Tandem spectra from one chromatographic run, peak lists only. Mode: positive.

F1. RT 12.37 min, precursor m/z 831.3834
799.323, 100%; 775.245, 49%; 725.302, 44%; 531.167, 29%; 431.133, 13%; 743.265, 6%; 383.151, 4%; 669.275, 3%; 369.169, 2%; 785.298, 1%; 815.319, 1%

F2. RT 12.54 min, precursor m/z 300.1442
283.243, 100%; 242.111, 79%; 217.179, 77%; 240.205, 58%; 282.222, 50%; 241.084, 50%; 285.242, 48%; 243.081, 36%; 225.250, 33%; 258.058, 31%; 218.152, 30%; 148.985, 19%; 254.192, 17%; 80.871, 14%; 111.082, 13%; 206.130, 13%; 235.121, 12%; 268.744, 12%; 130.149, 7%; 147.082, 6%; 264.226, 6%; 245.108, 5%

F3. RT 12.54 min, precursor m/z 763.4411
405.240, 100%; 763.437, 87%; 495.191, 44%; 439.128, 26%; 195.042, 24%; 406.244, 11%; 496.191, 6%; 705.393, 5%; 649.335, 3%; 440.135, 3%; 746.410, 2%; 158.168, 2%; 641.067, 1%; 405.891, 1%; 541.533, 1%; 228.092, 1%; 511.752, 1%; 224.811, 1%; 121.100, 1%

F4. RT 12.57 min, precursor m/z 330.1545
186.022, 100%; 312.186, 43%; 270.181, 42%; 268.323, 41%; 313.149, 34%; 145.085, 26%; 207.071, 26%; 311.271, 18%; 270.862, 16%; 272.130, 14%; 258.169, 14%; 293.907, 11%; 254.147, 10%; 237.153, 10%; 238.272, 9%; 256.198, 9%; 273.065, 7%; 187.047, 6%; 301.207, 6%; 288.933, 6%; 274.208, 5%; 294.811, 5%

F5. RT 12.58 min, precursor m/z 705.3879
405.240, 100%; 195.042, 68%; 439.128, 54%; 495.191, 33%; 165.031, 4%; 245.094, 3%; 383.066, 2%; 113.000, 1%

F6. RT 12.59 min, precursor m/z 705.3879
405.244, 100%; 495.129, 18%; 649.314, 17%; 406.012, 2%; 439.094, 1%

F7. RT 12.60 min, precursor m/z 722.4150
133.086, 100%; 291.231, 94%; 405.242, 85%; 247.205, 79%; 495.191, 43%; 439.133, 25%; 95.099, 23%; 179.816, 21%; 274.811, 20%; 232.908, 19%; 262.876, 18%; 390.829, 18%; 278.189, 18%; 480.666, 17%; 96.889, 15%

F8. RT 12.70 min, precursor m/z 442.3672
385.163, 100%; 369.213, 90%; 357.084, 79%; 313.167, 76%; 424.378, 75%; 425.222, 67%; 382.238, 45%; 384.013, 38%; 383.146, 37%; 433.931, 29%; 406.086, 20%; 358.033, 17%; 312.341, 16%; 426.012, 13%; 309.359, 13%; 398.729, 12%; 379.461, 11%; 316.243, 10%; 411.236, 10%; 433.146, 10%; 330.267, 9%; 295.335, 8%

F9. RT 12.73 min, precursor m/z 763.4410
763.437, 100%; 405.239, 18%; 495.191, 7%; 439.129, 5%; 195.041, 3%; 533.399, 2%; 328.955, 2%; 656.469, 2%; 481.142, 2%; 117.953, 2%; 279.321, 2%; 493.820, 2%; 709.979, 2%; 227.906, 2%; 739.993, 2%; 414.922, 2%

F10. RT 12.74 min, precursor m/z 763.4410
705.332, 100%; 745.226, 11%; 746.559, 10%; 703.607, 7%; 727.220, 7%; 637.471, 7%; 679.098, 5%; 728.252, 5%; 745.900, 5%; 678.219, 4%; 509.200, 4%; 647.974, 4%; 700.864, 3%; 706.349, 3%; 718.733, 2%; 724.845, 2%; 644.753, 2%; 510.430, 2%; 743.963, 2%; 613.885, 2%; 646.166, 2%; 702.638, 2%

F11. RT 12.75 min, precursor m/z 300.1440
300.148, 100%; 282.041, 35%; 283.232, 32%; 245.156, 7%; 239.041, 6%; 255.058, 6%; 208.044, 5%; 263.910, 4%; 232.074, 4%; 227.094, 4%; 80.979, 3%; 240.884, 3%; 143.911, 3%; 229.137, 3%; 156.169, 3%; 214.857, 3%; 240.076, 3%; 206.097, 2%; 257.885, 2%; 154.077, 2%; 109.124, 2%; 242.205, 1%

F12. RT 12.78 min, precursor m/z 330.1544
186.022, 100%; 270.221, 82%; 268.273, 72%; 311.381, 36%; 312.246, 36%; 258.218, 33%; 207.180, 23%; 313.213, 23%; 272.086, 21%; 238.160, 15%; 256.221, 12%; 273.165, 11%; 255.195, 10%; 215.201, 9%; 294.109, 8%; 171.174, 8%; 245.111, 7%; 270.949, 7%; 73.058, 6%; 251.976, 5%; 185.003, 4%; 111.147, 4%

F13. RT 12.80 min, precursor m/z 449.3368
169.026, 100%; 112.999, 29%; 432.152, 14%; 149.021, 11%; 143.838, 10%; 177.069, 9%; 428.225, 9%; 185.234, 9%; 190.007, 8%

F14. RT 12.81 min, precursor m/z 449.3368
431.229, 100%; 169.033, 84%; 413.164, 42%; 142.182, 36%; 390.957, 36%; 291.118, 35%; 432.381, 31%; 389.024, 30%; 141.157, 27%; 290.209, 21%; 405.138, 18%; 364.659, 18%; 433.172, 14%; 309.302, 13%; 387.079, 13%; 392.020, 12%; 417.071, 11%; 282.351, 10%; 389.932, 9%; 441.222, 9%; 414.002, 8%; 113.038, 8%

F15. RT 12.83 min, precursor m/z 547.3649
530.337, 100%; 529.457, 36%; 489.229, 20%; 487.020, 19%; 237.274, 17%; 461.798, 11%; 528.748, 10%; 538.724, 9%; 431.037, 8%; 511.398, 8%; 429.051, 7%; 488.353, 7%; 510.708, 7%; 462.938, 6%; 413.366, 6%; 512.362, 6%; 516.082, 6%; 403.995, 6%; 219.080, 6%; 430.086, 5%; 490.191, 5%; 135.086, 5%

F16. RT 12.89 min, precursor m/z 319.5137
301.255, 100%; 151.135, 35%; 302.169, 17%; 263.135, 14%; 259.130, 12%; 191.231, 12%; 137.126, 11%; 219.183, 11%; 261.104, 10%; 283.159, 10%; 277.132, 9%; 81.081, 8%; 175.190, 8%; 109.111, 7%; 163.213, 7%; 260.056, 7%; 193.215, 7%; 149.177, 6%; 235.037, 6%; 121.107, 6%; 205.214, 6%; 165.011, 6%

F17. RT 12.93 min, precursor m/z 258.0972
241.139, 100%; 240.167, 66%; 216.834, 27%; 212.165, 26%; 183.199, 24%; 198.965, 21%; 198.069, 18%; 185.981, 17%; 190.152, 12%; 109.054, 11%; 201.136, 10%; 168.083, 10%; 212.943, 9%; 222.187, 8%; 230.291, 7%; 133.077, 6%; 215.173, 6%; 197.184, 6%; 223.206, 5%; 114.015, 5%; 220.070, 5%; 235.092, 5%

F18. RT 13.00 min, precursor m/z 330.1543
186.096, 100%; 270.257, 46%; 312.159, 32%; 145.186, 31%; 258.183, 30%; 268.279, 22%; 255.233, 21%; 311.227, 20%; 237.255, 17%; 313.193, 16%; 207.152, 16%; 187.146, 14%; 294.100, 13%; 256.270, 11%; 245.054, 9%; 271.306, 8%; 273.118, 7%; 254.082, 6%; 217.102, 6%; 274.107, 6%; 238.230, 6%; 130.137, 5%

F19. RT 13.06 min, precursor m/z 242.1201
182.169, 100%; 224.216, 68%; 200.127, 33%; 225.177, 27%; 183.179, 27%; 196.115, 23%; 81.089, 23%; 109.007, 19%; 227.276, 11%; 153.102, 8%; 197.227, 6%; 212.259, 5%; 206.122, 4%; 173.124, 4%; 213.132, 4%; 200.929, 3%; 175.138, 3%; 125.118, 3%; 201.884, 2%; 166.084, 2%; 83.099, 2%

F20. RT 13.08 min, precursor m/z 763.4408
579.381, 100%; 495.191, 67%; 763.438, 52%; 439.128, 40%; 705.391, 13%; 369.183, 7%; 391.224, 6%; 313.121, 4%; 227.789, 3%; 304.340, 3%; 472.730, 3%; 364.103, 3%; 523.315, 3%; 270.169, 2%; 182.113, 2%; 339.727, 2%

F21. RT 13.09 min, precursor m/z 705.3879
579.382, 100%; 495.191, 64%; 439.129, 62%; 391.225, 25%; 369.183, 24%; 313.120, 22%; 181.026, 12%; 523.319, 4%; 283.110, 4%; 195.042, 2%; 147.117, 2%; 179.047, 2%; 209.058, 2%; 383.067, 2%; 211.206, 2%; 705.390, 2%; 127.016, 1%; 189.164, 1%; 339.173, 1%

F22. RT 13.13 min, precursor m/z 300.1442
300.147, 100%; 283.295, 50%; 282.268, 19%; 258.146, 11%; 265.127, 9%; 264.154, 6%; 226.199, 4%; 268.256, 4%; 240.081, 3%; 167.978, 3%; 113.092, 3%; 255.187, 3%; 239.120, 3%; 107.980, 2%; 199.255, 2%; 246.991, 2%; 212.232, 1%; 114.105, 1%; 171.041, 1%; 200.105, 1%; 254.173, 1%; 203.173, 1%

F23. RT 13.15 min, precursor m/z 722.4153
705.375, 100%; 664.521, 4%; 704.438, 4%; 663.637, 3%; 686.290, 3%; 606.753, 1%; 692.379, 1%; 637.935, 1%; 665.340, 1%; 661.486, 1%; 703.682, 1%; 617.349, 1%; 637.012, 1%

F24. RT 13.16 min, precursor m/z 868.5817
810.589, 100%; 650.374, 10%; 808.509, 6%; 809.589, 4%; 838.601, 4%; 822.591, 4%; 588.370, 4%; 850.497, 3%; 832.414, 2%; 510.431, 2%; 782.541, 2%; 811.492, 2%; 627.334, 1%; 620.356, 1%; 432.169, 1%

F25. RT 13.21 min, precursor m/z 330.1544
330.155, 100%; 186.038, 22%; 270.032, 15%; 268.287, 12%; 145.145, 8%; 312.302, 8%; 272.277, 8%; 207.201, 7%; 311.249, 6%; 294.108, 5%; 313.151, 4%; 238.253, 4%; 258.274, 4%; 273.274, 3%; 255.311, 3%; 213.243, 2%; 270.953, 2%; 121.074, 1%; 289.029, 1%; 288.082, 1%; 313.760, 1%; 295.249, 1%

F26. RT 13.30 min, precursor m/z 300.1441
283.236, 100%; 282.292, 52%; 240.085, 19%; 108.062, 17%; 159.967, 17%; 269.172, 15%; 207.176, 14%; 236.833, 13%; 253.158, 12%; 258.969, 10%; 269.996, 9%; 212.192, 9%; 241.138, 6%; 244.108, 5%; 220.251, 5%; 80.990, 4%; 281.157, 3%; 201.243, 3%; 179.115, 3%

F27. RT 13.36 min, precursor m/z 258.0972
240.168, 100%; 241.090, 77%; 230.097, 43%; 186.123, 39%; 216.972, 33%; 216.109, 24%; 220.085, 24%; 199.074, 15%; 212.164, 14%; 73.104, 12%; 198.227, 12%; 202.254, 10%; 160.006, 8%; 90.076, 8%; 136.053, 8%; 169.138, 7%; 163.174, 7%; 206.263, 6%; 223.251, 6%; 86.088, 6%; 197.108, 4%; 187.039, 4%

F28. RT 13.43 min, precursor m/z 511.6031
133.086, 100%; 154.964, 86%; 135.844, 80%; 294.967, 74%; 290.703, 73%; 202.821, 72%; 155.950, 69%; 255.851, 67%; 95.880, 65%; 106.092, 58%; 106.090, 56%

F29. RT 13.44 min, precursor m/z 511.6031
451.185, 100%; 493.333, 93%; 453.114, 89%; 494.437, 79%; 455.271, 69%; 502.999, 65%; 311.345, 56%; 452.013, 40%; 466.330, 39%; 475.509, 27%; 453.988, 25%; 353.121, 23%; 399.332, 21%; 393.276, 21%; 483.522, 19%; 438.244, 19%; 207.049, 18%; 371.033, 17%; 374.852, 15%; 437.350, 15%; 419.430, 15%; 473.795, 15%

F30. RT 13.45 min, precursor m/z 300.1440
282.186, 100%; 283.199, 93%; 242.207, 33%; 240.184, 33%; 259.066, 18%; 251.233, 18%; 241.032, 17%; 214.788, 15%; 214.118, 15%; 168.078, 14%; 270.801, 13%; 262.294, 11%; 272.248, 11%; 80.972, 11%; 243.304, 10%; 277.115, 9%; 265.244, 8%; 177.088, 8%; 244.278, 8%; 159.194, 8%; 107.973, 8%; 211.058, 7%

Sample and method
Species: Homo sapiens
MS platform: LTQ Velos ETD
Sample: method: lipidomics LC-MS/MS positive mode; clinical group: reference population (no known metabolic disease); material: cerebrospinal fluid
Title: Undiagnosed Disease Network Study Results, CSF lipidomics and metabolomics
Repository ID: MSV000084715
